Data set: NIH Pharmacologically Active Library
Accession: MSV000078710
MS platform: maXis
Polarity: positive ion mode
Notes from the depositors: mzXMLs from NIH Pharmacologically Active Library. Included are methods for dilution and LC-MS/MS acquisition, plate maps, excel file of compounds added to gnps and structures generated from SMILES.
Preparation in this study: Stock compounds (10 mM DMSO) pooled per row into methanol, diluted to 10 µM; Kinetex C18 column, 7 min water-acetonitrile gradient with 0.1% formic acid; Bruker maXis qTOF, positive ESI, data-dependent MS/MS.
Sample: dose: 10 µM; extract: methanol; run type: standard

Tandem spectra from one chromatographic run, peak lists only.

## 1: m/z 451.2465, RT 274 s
strong (>30%): 104.959 142.122 170.159 171.154 183.055 212.053 228.161 366.105
medium (5-30%): 396.162 451.247

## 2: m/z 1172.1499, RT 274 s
strong (>30%): 251.125 252.134
medium (5-30%): 247.180 250.177 259.073 293.092 580.939 791.771 835.664 1053.244

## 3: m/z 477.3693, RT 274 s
strong (>30%): 250.176 251.127 251.177
medium (5-30%): 121.078 163.096 233.735 254.951 263.093 332.859 457.312

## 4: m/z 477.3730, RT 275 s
strong (>30%): 250.178 251.128
medium (5-30%): 112.124 132.088 143.046 206.088 251.183 308.307 344.680 475.317

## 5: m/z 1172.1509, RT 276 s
strong (>30%): 251.124 943.986
medium (5-30%): 145.953 193.088 250.176 251.192 783.248 927.440 944.993 1024.996

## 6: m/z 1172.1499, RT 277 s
strong (>30%): 174.953 250.181 251.124 945.694
medium (5-30%): 232.820 251.019 266.155 658.177 663.191 771.910

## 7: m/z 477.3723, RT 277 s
strong (>30%): 250.176 251.183
medium (5-30%): 135.000 198.148 249.140 251.128 282.926 285.180 296.012 475.228

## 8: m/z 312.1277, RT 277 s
strong (>30%): 146.018 151.011 170.073 198.134 236.076 250.099 251.072 264.065 282.078 297.107

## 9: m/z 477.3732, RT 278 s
strong (>30%): 250.178
medium (5-30%): 136.068 155.898 251.179 251.906 252.187 302.738 312.054 315.057 344.140

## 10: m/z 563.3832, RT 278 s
strong (>30%): 563.375
medium (5-30%): 134.998 139.079 250.193 313.889 389.251 404.212 488.118 526.333 561.880

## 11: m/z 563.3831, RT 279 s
strong (>30%): 563.376
weak (<5%): 146.820 335.114 335.814 398.407 477.282 505.821 523.237 534.768 552.634

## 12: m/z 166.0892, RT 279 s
strong (>30%): 94.085 120.044 121.026 122.092 138.056 139.055
medium (5-30%): 137.045

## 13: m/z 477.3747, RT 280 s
strong (>30%): 250.179
medium (5-30%): 94.899 136.077 190.126 191.928 245.771 251.182 309.049 347.197 388.016

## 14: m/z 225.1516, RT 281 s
strong (>30%): 109.098 111.040 149.094 167.075 169.943 170.099 171.105 195.102 210.125 225.149

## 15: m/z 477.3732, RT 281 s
strong (>30%): 110.849 140.079 193.888 213.098 250.173 251.180 419.011 430.281 468.239 475.268

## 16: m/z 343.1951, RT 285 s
strong (>30%): 105.072 107.087 121.100 145.102 148.092 157.100 163.113 179.084 272.169 299.167

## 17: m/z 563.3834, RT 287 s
strong (>30%): 133.096 173.089 176.100 243.977 258.938 366.440 385.131 392.482 478.810 561.358

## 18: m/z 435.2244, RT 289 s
strong (>30%): 145.064 147.080 171.083 195.078 209.087 222.101 236.127 238.131 246.104 263.147

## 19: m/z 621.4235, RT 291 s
strong (>30%): 93.956 133.996 165.059 174.903 251.792 306.200 344.421 513.770 603.297 619.354

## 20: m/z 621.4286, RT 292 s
strong (>30%): 147.080 361.902 436.816 451.982 455.280 484.072 485.391 525.192 531.202 591.037

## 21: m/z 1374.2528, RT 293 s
strong (>30%): 450.080 453.220 471.243 806.387 846.875 943.994 1134.083
medium (5-30%): 803.056 822.204 944.263

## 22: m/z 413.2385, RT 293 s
strong (>30%): 219.176 245.104
medium (5-30%): 142.124 149.134 155.052 170.155 218.992 222.081 222.182 240.996

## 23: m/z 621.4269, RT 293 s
strong (>30%): 621.419
weak (<5%): 126.862 200.148 360.049 370.218 444.830 464.675 465.169 556.525 613.573

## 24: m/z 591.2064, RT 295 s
strong (>30%): 307.096 308.097
medium (5-30%): 105.071 163.042 218.995 237.007 306.075 323.048 324.051 486.112

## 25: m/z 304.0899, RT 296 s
strong (>30%): 105.072 237.007
medium (5-30%): 117.032 145.026 173.055 175.008 200.987 218.998 238.012 238.998

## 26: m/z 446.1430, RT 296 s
strong (>30%): 103.058 105.070 163.045 200.984 218.995 237.007
medium (5-30%): 219.993 238.008 255.014 323.049

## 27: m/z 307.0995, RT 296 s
strong (>30%): 105.068 180.974 190.000 200.994 222.986 236.001 238.017 242.004 255.019 256.010

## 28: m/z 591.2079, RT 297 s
strong (>30%): 105.071 307.093
medium (5-30%): 308.099 503.092 504.103 522.116
weak (<5%): 163.040 200.987 218.997 521.113

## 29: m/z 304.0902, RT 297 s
strong (>30%): 103.053 105.072 200.983 218.994 237.008
medium (5-30%): 117.967 129.005 190.997 206.998 273.026

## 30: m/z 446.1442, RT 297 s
strong (>30%): 105.071 237.007
medium (5-30%): 103.053 106.071 130.112 179.044 200.984 201.991 218.997 323.065

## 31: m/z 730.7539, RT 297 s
strong (>30%): 105.071 323.060 503.094 521.107
medium (5-30%): 163.038 271.189 305.095 307.095 308.101 486.083

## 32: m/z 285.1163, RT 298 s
strong (>30%): 105.071
medium (5-30%): 103.056 106.073
weak (<5%): 55.986 66.977 74.936 81.069 104.061 143.053 163.053

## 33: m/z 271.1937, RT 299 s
strong (>30%): 104.058 111.070 120.080 123.067 137.084 138.092 151.104 154.122 159.024 263.178

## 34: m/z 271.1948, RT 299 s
strong (>30%): 103.051 104.061 111.068 136.074 137.085 138.092 140.103 151.101 152.108 263.177

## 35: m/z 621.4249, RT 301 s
strong (>30%): 201.025 210.026 276.189 289.234 320.931 333.117 394.808 441.315 500.713 619.403

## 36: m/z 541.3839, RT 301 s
strong (>30%): 175.116 190.956 276.233 386.985 390.261 390.305 395.488 397.482 442.504 487.072

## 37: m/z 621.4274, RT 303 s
strong (>30%): 619.404
medium (5-30%): 248.295 251.918 296.948 312.884 341.237 418.472 557.924 580.142 618.215

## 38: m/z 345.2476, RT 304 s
strong (>30%): 97.063 112.999 123.084 131.082 133.098 147.124 159.116 171.112 175.113 327.229

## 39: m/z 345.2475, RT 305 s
strong (>30%): 97.063 107.088 133.100 135.081 137.096 143.087 145.100 147.120 159.116 161.131

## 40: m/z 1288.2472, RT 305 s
strong (>30%): 367.220 368.223 895.088 943.987
medium (5-30%): 386.226 534.147 600.217 621.744 694.437 944.976

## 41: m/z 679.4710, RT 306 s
strong (>30%): 679.464
medium (5-30%): 101.055 298.067 331.195 335.231 337.100 339.171 354.894 485.773 553.322

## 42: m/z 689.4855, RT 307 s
strong (>30%): 327.233 345.242
medium (5-30%): 97.065 135.079 137.095 285.222 309.221 310.223 328.236 346.244

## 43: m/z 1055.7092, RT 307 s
strong (>30%): 367.225
medium (5-30%): 368.228 385.234 708.451
weak (<5%): 369.230 386.239 554.345 554.841 708.951 709.452

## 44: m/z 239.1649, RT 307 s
strong (>30%): 138.100 156.077 167.078 170.099 171.102 175.072 177.026
medium (5-30%): 115.056 117.067 134.074

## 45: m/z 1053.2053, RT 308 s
strong (>30%): 367.224
medium (5-30%): 368.227 385.235 386.239 554.344 554.846 708.446 708.948
weak (<5%): 545.336 709.451

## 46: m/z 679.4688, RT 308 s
strong (>30%): 679.460
weak (<5%): 136.989 155.029 191.163 210.110 335.238 350.204 370.916 523.274 677.046

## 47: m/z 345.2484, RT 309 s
strong (>30%): 97.065 107.087 119.088 123.082 131.086 135.081 137.098 143.086 145.101 147.117

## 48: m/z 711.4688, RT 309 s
strong (>30%): 367.224 368.224
medium (5-30%): 265.958 294.099 385.237 385.267 386.234 387.264 388.287 558.861

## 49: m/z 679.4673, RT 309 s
strong (>30%): 679.457
weak (<5%): 150.948 253.086 279.036 333.172 334.124 335.202 415.365 456.186 639.593

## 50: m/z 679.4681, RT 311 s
strong (>30%): 225.161 310.040 381.998 401.324 404.100 437.205 462.349 469.049 494.515 649.552

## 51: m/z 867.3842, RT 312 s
strong (>30%): 453.168 454.174
medium (5-30%): 262.260 383.364 397.474 437.189 452.097 453.744 455.171 456.179

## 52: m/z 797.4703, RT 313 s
strong (>30%): 437.190
medium (5-30%): 158.969 235.949 303.107 304.145 314.916 406.163 438.201 439.184 439.209

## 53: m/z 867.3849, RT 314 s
strong (>30%): 453.166
medium (5-30%): 263.138 326.100 437.199 438.194 454.168 456.190 609.134 640.660 679.393

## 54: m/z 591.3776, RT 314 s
strong (>30%): 262.854 270.898 309.077 340.407 383.244 407.311 513.170 545.359 545.416 546.364

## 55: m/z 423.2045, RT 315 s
strong (>30%): 423.206
medium (5-30%): 121.098 123.119 195.107 271.245 286.883 286.968 291.908 299.847 335.133

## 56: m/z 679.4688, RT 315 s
strong (>30%): 197.083 263.125 326.237 390.809 397.078 401.991 451.864 495.335 547.440 679.467

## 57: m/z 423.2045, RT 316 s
strong (>30%): 423.201
medium (5-30%): 128.107 165.167 219.043 232.159 248.914 292.687 294.068 334.383 417.175

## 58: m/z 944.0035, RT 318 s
strong (>30%): 228.958 422.436 437.053 459.874 626.887 678.667 685.431 687.474 755.104 781.740

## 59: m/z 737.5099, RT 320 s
strong (>30%): 737.500
medium (5-30%): 250.928 263.164 350.879 382.166 426.097 436.979 467.206 484.454 557.314

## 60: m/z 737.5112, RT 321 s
strong (>30%): 291.129 300.840 379.195 442.148 449.004 496.895 498.231 499.609 527.238 615.962
